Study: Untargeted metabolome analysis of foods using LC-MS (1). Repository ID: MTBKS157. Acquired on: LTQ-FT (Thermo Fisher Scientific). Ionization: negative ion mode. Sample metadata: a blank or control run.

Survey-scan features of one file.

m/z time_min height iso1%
307.856 6.28 4.7e2 -
690.522 6.51 6.1e2 -
613.799 6.51 5.5e2 -
552.433 6.82 4.8e2 -
690.534 6.86 5.3e2 -
613.808 6.90 5.2e2 -
1166.992 7.07 4.7e2 -
690.548 7.19 6.3e2 -
613.817 7.64 5.2e2 -
481.781 8.28 4.8e2 -
552.437 8.58 4.7e2 -
789.191 8.58 4.5e2 -
1348.942 8.91 5.7e2 -
613.843 8.96 5.2e2 -
690.572 8.96 4.7e2 -
613.832 9.05 5.9e2 -
690.558 9.14 5.7e2 -
320.886 9.26 5.0e2 -
1348.942 9.31 6.1e2 -
304.914 9.31 5.1e2 -
690.535 9.36 5.3e2 -
613.810 9.40 5.2e2 -
690.549 9.67 6.0e2 -
613.820 9.67 5.4e2 -
235.926 10.47 5.1e2 -
690.577 10.47 4.6e2 -
724.871 10.53 2.0e3 -
248.960 10.53 2.0e3 -
394.891 10.53 1.2e3 -
598.853 10.53 1.1e3 -
666.840 10.53 9.9e2 -
734.827 10.53 9.0e2 -
462.878 10.53 8.5e2 -
326.903 10.53 8.5e2 -
530.865 10.53 8.4e2 -
928.835 10.53 8.3e2 -
582.881 10.53 5.9e2 -
514.893 10.53 5.8e2 -
258.916 10.53 5.4e2 -
190.929 10.53 5.3e2 -
650.867 10.53 5.3e2 -
481.781 10.53 5.1e2 -
520.466 10.59 5.9e2 -
378.918 10.59 4.6e2 -
613.850 10.87 5.2e2 -
690.581 11.01 5.6e2 -
613.821 11.14 5.0e2 -
613.827 11.26 5.7e2 -
613.839 11.57 6.9e2 -
690.566 11.57 5.3e2 -
613.856 11.69 5.5e2 -
613.815 11.78 6.2e2 -
690.541 11.78 5.9e2 -
424.953 11.78 4.6e2 -
387.114 11.92 5.3e2 -
613.848 12.05 4.8e2 -
219.845 12.05 4.7e2 -
690.556 12.23 5.6e2 -
613.812 12.40 5.5e2 -
424.948 13.35 4.6e2 -
613.811 13.40 6.2e2 -
1266.987 13.48 5.0e2 -
307.856 13.54 9.5e2 -
352.853 13.54 7.5e2 -
690.556 13.54 6.7e2 -
552.450 13.54 4.9e2 -
253.955 13.54 4.9e2 -
394.606 13.54 4.8e2 -
1265.984 13.65 1.6e3 -
235.926 13.65 4.9e2 -
690.546 13.83 4.8e2 -
517.969 13.91 5.0e2 -
613.829 14.21 5.6e2 -
690.532 14.52 4.8e2 -
613.836 14.74 5.5e2 -
613.824 14.86 5.2e2 -
613.844 15.13 4.6e2 -
690.588 15.22 5.0e2 -
690.554 15.77 6.5e2 -
613.826 15.82 6.1e2 -
483.726 16.12 5.6e2 -
613.835 16.17 5.6e2 -
690.536 16.30 6.4e2 -
613.825 16.82 6.1e2 -
690.548 16.82 5.5e2 -
394.593 16.91 4.5e2 -
1166.993 17.13 4.6e2 -
613.820 17.27 5.8e2 -
690.531 17.35 4.9e2 -
690.545 17.75 5.1e2 -
690.562 17.97 5.0e2 -
552.447 18.20 5.3e2 -
1365.977 18.24 8.7e2 -
613.828 18.24 6.1e2 -
690.550 18.24 5.5e2 -
690.568 18.33 5.9e2 -
613.837 18.33 5.1e2 -
1381.112 18.51 4.6e2 -
690.573 18.54 5.8e2 -
479.853 18.54 5.8e2 -
613.845 18.54 5.3e2 -
1109.494 18.54 4.5e2 -
613.824 18.72 5.0e2 -
613.832 18.81 6.1e2 -
613.842 18.98 4.5e2 -
690.537 19.25 4.9e2 -
690.552 19.30 5.2e2 -
481.781 19.30 4.7e2 -
613.840 19.43 6.1e2 -
690.568 19.43 5.9e2 -
1348.942 19.52 5.8e2 -
613.853 19.74 5.6e2 -
690.583 20.10 4.9e2 -
483.725 20.36 6.4e2 -
690.556 20.71 5.9e2 -
613.829 20.71 5.0e2 -
552.448 20.71 4.5e2 -
690.558 20.96 5.2e2 -
690.572 21.05 5.9e2 -
789.237 21.13 4.7e2 -
613.854 21.18 5.4e2 -
613.834 21.40 5.2e2 -
690.582 22.11 5.0e2 -
299.020 22.20 4.7e2 -
690.570 22.64 6.4e2 -
690.581 23.16 4.9e2 -
613.854 23.20 5.1e2 -
613.824 23.73 5.0e2 -
613.833 24.05 5.5e2 -
690.560 24.05 5.1e2 -
190.928 24.23 6.4e2 -
450.508 24.23 5.1e2 -
336.859 24.37 6.0e2 -
340.836 24.42 7.4e2 -
690.559 24.47 6.1e2 -
1348.941 24.60 5.0e2 -
340.836 24.73 8.7e2 -
190.928 24.73 6.4e2 -
613.839 24.73 5.4e2 -
613.827 24.91 5.0e2 -
340.835 24.96 9.3e2 -
190.928 24.96 5.2e2 -
613.853 24.99 4.7e2 -
690.576 25.27 6.1e2 -
613.827 25.97 4.7e2 -
613.817 26.11 5.1e2 -
690.574 26.36 5.5e2 -
613.843 26.36 5.4e2 -
690.564 26.45 5.7e2 -
613.822 26.76 6.3e2 -
690.551 26.76 6.0e2 -
340.836 26.80 5.0e2 -
690.538 26.84 4.9e2 -
613.824 26.93 6.1e2 -
613.831 27.33 5.8e2 -
613.840 27.41 4.7e2 -
613.852 27.45 6.0e2 -
690.578 27.45 4.9e2 -
690.525 27.58 5.0e2 -
552.446 27.67 4.6e2 -
690.553 28.24 6.3e2 -
613.819 28.29 5.6e2 -
613.828 28.58 6.3e2 -
1348.943 29.06 5.9e2 -
613.807 29.06 5.8e2 -
190.928 29.23 4.6e2 -
340.836 29.28 6.6e2 -
613.812 29.33 5.6e2 -
613.833 29.55 5.1e2 -
690.549 29.73 4.6e2 -
613.825 29.77 5.0e2 -
690.528 30.04 5.3e2 -
1166.992 30.22 5.2e2 -
690.557 30.30 4.9e2 -
1348.942 30.34 5.5e2 -
690.528 30.74 6.1e2 -
613.803 30.79 5.3e2 -
483.724 30.83 6.3e2 -
613.797 30.83 5.0e2 -
613.825 31.09 5.2e2 -
552.428 31.27 4.8e2 -
613.813 31.39 6.2e2 -
1348.942 31.39 6.1e2 -
690.538 31.39 5.2e2 -
340.836 31.57 5.1e2 -
690.547 31.66 6.0e2 -
552.440 31.66 4.9e2 -
340.836 32.00 1.2e3 -
190.928 32.00 1.1e3 -
613.798 32.20 5.5e2 -
690.521 32.20 4.7e2 -
690.533 32.85 6.5e2 -
613.809 32.89 5.8e2 -
613.829 33.02 5.4e2 -
690.574 33.20 4.9e2 -
613.839 33.24 5.1e2 -
613.809 33.58 6.8e2 -
690.560 33.89 6.5e2 -
789.208 33.92 4.6e2 -
613.836 33.97 6.1e2 -
